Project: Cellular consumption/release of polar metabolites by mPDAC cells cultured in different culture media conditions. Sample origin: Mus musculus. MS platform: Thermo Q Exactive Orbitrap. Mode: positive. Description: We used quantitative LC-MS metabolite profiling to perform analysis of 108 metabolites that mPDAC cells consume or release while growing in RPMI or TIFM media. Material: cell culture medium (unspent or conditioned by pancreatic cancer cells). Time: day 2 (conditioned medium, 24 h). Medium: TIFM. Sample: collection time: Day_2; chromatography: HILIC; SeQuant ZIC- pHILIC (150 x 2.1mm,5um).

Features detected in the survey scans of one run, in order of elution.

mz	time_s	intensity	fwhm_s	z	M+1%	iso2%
300.244	463	2.2e5	16	-	-	-
196.064	463	2.1e5	13	-	-	-
162.051	463	2.0e5	14	-	-	-
122.100	463	1.7e5	12	-	-	-
154.045	463	1.6e5	59	-	-	-
213.094	463	1.5e5	12	-	-	-
424.023	463	1.3e5	8	-	-	-
339.177	463	1.1e5	8	-	-	-
164.130	463	1.1e5	13	-	-	-
254.126	463	1.1e5	12	-	-	-
224.129	463	1.1e5	22	-	-	-
243.120	463	1.1e5	14	-	-	-
213.160	463	1.0e5	38	-	-	-
638.045	463	1.0e5	11	-	-	-
125.108	463	8.8e4	18	-	-	-
168.070	463	8.8e4	20	-	-	-
189.149	463	8.6e4	20	-	-	-
96.081	463	7.8e4	12	-	-	-
300.203	463	6.4e4	10	-	-	-
149.060	463	4.6e4	8	-	-	-
175.108	463	4.4e4	10	-	-	-
146.713	463	4.4e4	10	-	-	-
204.107	465	1.5e5	13	-	-	-
315.159	465	1.3e5	19	-	-	-
118.070	465	1.2e5	7	-	-	-
202.043	465	1.1e5	13	-	-	-
273.101	465	1.1e5	8	-	-	-
212.082	465	8.6e4	12	-	-	-
140.119	465	6.5e4	11	-	-	-
395.816	465	4.2e4	8	-	-	-
244.119	466	1.4e5	32	-	-	-
228.124	467	1.0e5	25	-	-	-
174.097	467	7.1e4	11	-	-	-
180.102	467	6.6e4	20	-	-	-
180.045	467	6.2e4	8	-	-	-
171.139	467	5.5e4	11	-	-	-
159.158	467	4.9e4	8	-	-	-
175.023	468	3.2e5	13	-	-	-
148.118	468	1.6e5	54	-	-	-
216.050	468	1.0e5	11	-	-	-
292.118	468	6.4e4	8	-	-	-
631.124	468	5.9e4	5	-	-	-
152.102	469	3.8e5	12	-	-	-
153.041	469	1.7e5	12	-	-	-
197.005	469	1.5e5	11	-	-	-
127.051	469	1.2e5	10	-	-	-
336.327	469	1.2e5	11	-	-	-
212.128	469	6.7e4	6	-	-	-
256.176	469	4.5e4	10	-	-	-
70.065	471	8.5e5	4	-	-	-
218.987	471	6.6e4	7	-	-	-
214.181	471	6.6e4	12	-	-	-
247.167	471	5.6e4	14	-	-	-
400.888	472	2.1e5	43	-	-	-
222.113	472	1.1e5	12	-	-	-
438.380	472	9.5e4	34	-	-	-
212.067	472	6.4e4	16	-	-	-
173.092	472	5.0e4	8	-	-	-
132.068	473	2.5e5	10	-	-	-
216.099	473	2.1e5	13	-	-	-
267.159	473	2.0e5	11	-	-	-
257.125	473	1.9e5	16	-	-	-
322.911	473	1.7e5	20	-	-	-
139.018	473	1.1e5	29	-	-	-
285.103	473	1.1e5	6	-	-	-
335.019	473	1.0e5	5	-	-	-
221.093	473	7.6e4	14	-	-	-
526.432	473	7.2e4	8	-	-	-
226.149	474	3.0e5	23	-	-	-
161.097	474	1.5e5	12	-	-	-
306.082	475	3.5e5	15	-	-	-
169.134	475	3.0e5	84	-	-	-
394.354	475	1.4e5	8	-	-	-
227.133	475	8.8e4	7	-	-	-
74.097	476	7.2e5	149	-	-	-
284.100	476	7.1e5	18	-	-	-
159.505	476	3.5e5	8	-	-	-
419.285	476	2.0e5	13	-	-	-
82.048	476	9.8e4	10	-	-	-
121.080	478	7.1e5	12	-	-	-
146.981	478	5.1e5	75	-	-	-
119.081	478	3.2e5	13	-	-	-
194.049	478	3.1e5	17	-	-	-
400.245	478	2.9e5	51	-	-	-
165.105	478	2.3e5	10	-	-	-
201.088	478	2.0e5	7	-	-	-
271.381	478	1.7e5	9	-	-	-
199.065	478	1.5e5	5	-	-	-
188.447	478	1.2e5	10	-	-	-
116.066	479	9.0e5	13	-	-	-
116.055	479	7.2e5	13	-	-	-
182.112	479	4.6e5	13	-	-	-
158.101	479	3.8e5	12	-	-	-
142.134	479	2.9e5	56	-	-	-
250.888	479	1.5e5	13	-	-	-
102.889	479	1.4e5	15	-	-	-
188.460	479	1.3e5	5	-	-	-
865.322	480	3.1e5	8	-	-	-
274.275	480	3.0e5	91	-	-	-
359.220	480	2.8e5	14	-	-	-
160.035	480	2.7e5	11	-	-	-
159.450	480	2.5e5	11	-	-	-
216.327	480	1.8e5	17	-	-	-
146.713	480	1.8e5	7	-	-	-
128.710	480	1.8e5	7	-	-	-
108.151	480	1.6e5	15	-	-	-
211.764	480	1.6e5	18	-	-	-
188.445	480	1.6e5	21	-	-	-
155.740	480	1.4e5	8	-	-	-
179.950	480	1.4e5	11	-	-	-
287.218	480	1.4e5	8	-	-	-
173.116	480	1.3e5	19	-	-	-
87.603	480	1.3e5	9	-	-	-
90.042	480	1.2e5	12	-	-	-
71.804	480	1.0e5	7	-	-	-
241.168	481	7.6e5	11	-	-	-
354.203	481	4.3e5	13	-	-	-
424.032	481	3.8e5	9	-	-	-
433.242	481	2.8e5	14	-	-	-
143.082	481	2.6e5	18	-	-	-
453.406	481	2.0e5	15	-	-	-
301.951	481	1.8e5	13	-	-	-
92.482	481	1.8e5	15	-	-	-
294.445	481	1.7e5	11	-	-	-
235.148	481	1.6e5	7	-	-	-
85.213	481	1.6e5	11	-	-	-
98.828	481	1.5e5	7	-	-	-
165.626	481	1.5e5	15	-	-	-
74.852	481	1.4e5	17	-	-	-
132.077	481	1.4e5	54	-	-	-
85.211	481	1.2e5	25	-	-	-
237.907	481	1.2e5	21	-	-	-
93.019	481	9.7e4	12	-	-	-
122.085	482	7.7e5	13	-	-	-
332.176	482	5.9e5	12	-	-	-
241.155	482	5.3e5	158	-	-	-
159.507	482	4.8e5	11	-	-	-
553.837	482	3.4e5	9	-	-	-
638.026	482	3.3e5	9	-	-	-
185.093	482	3.2e5	64	-	-	-
662.513	482	2.3e5	12	-	-	-
294.448	482	2.2e5	17	-	-	-
111.360	482	1.8e5	18	-	-	-
104.427	482	1.7e5	17	-	-	-
98.823	482	1.6e5	9	-	-	-
162.562	482	1.6e5	17	-	-	-
168.776	482	1.6e5	20	-	-	-
138.040	482	1.5e5	11	-	-	-
411.563	482	1.5e5	12	-	-	-
541.367	482	1.5e5	11	-	-	-
90.458	482	1.5e5	8	-	-	-
312.403	482	1.4e5	21	-	-	-
109.809	482	1.4e5	18	-	-	-
88.776	482	1.3e5	8	-	-	-
506.439	482	1.2e5	11	-	-	-
86.420	482	1.2e5	17	-	-	-
79.115	482	1.2e5	12	-	-	-
84.064	482	1.2e5	11	-	-	-
73.610	482	1.0e5	13	-	-	-
198.089	484	9.7e5	14	-	-	-
121.076	484	5.9e5	11	-	-	-
121.098	484	5.7e5	8	-	-	-
190.127	484	4.5e5	13	-	-	-
306.031	484	3.9e5	9	-	-	-
121.105	484	3.3e5	11	-	-	-
121.069	484	3.1e5	12	-	-	-
523.469	484	2.4e5	13	-	-	-
335.032	484	2.3e5	5	-	-	-
350.412	484	1.9e5	12	-	-	-
384.008	484	1.7e5	8	-	-	-
94.785	484	1.7e5	18	-	-	-
332.186	484	1.4e5	18	-	-	-
89.217	484	1.3e5	13	-	-	-
159.502	484	1.3e5	13	-	-	-
99.431	484	1.2e5	15	-	-	-
74.237	484	8.6e4	13	-	-	-
116.087	485	7.3e5	7	-	-	-
116.053	485	6.9e5	6	-	-	-
159.510	485	4.6e5	9	-	-	-
638.055	485	3.1e5	13	-	-	-
184.731	485	1.8e5	14	-	-	-
73.075	485	1.5e5	13	-	-	-
360.178	485	1.4e5	13	-	-	-
219.134	485	1.4e5	11	-	-	-
264.963	485	1.3e5	19	-	-	-
287.220	485	1.3e5	13	-	-	-
71.073	485	1.1e5	13	-	-	-
443.245	486	6.4e5	11	-	-	-
211.106	486	5.7e5	12	-	-	-
159.569	486	1.9e5	12	-	-	-
271.362	486	1.5e5	18	-	-	-
109.254	486	1.3e5	8	-	-	-
167.038	486	1.2e5	6	-	-	-
168.069	486	1.1e5	14	-	-	-
437.231	487	3.6e5	8	-	-	-
121.096	487	3.2e5	15	-	-	-
104.107	487	1.8e5	17	-	-	-
555.236	487	1.5e5	11	-	-	-
159.113	487	1.3e5	13	-	-	-
196.081	487	1.1e5	14	-	-	-
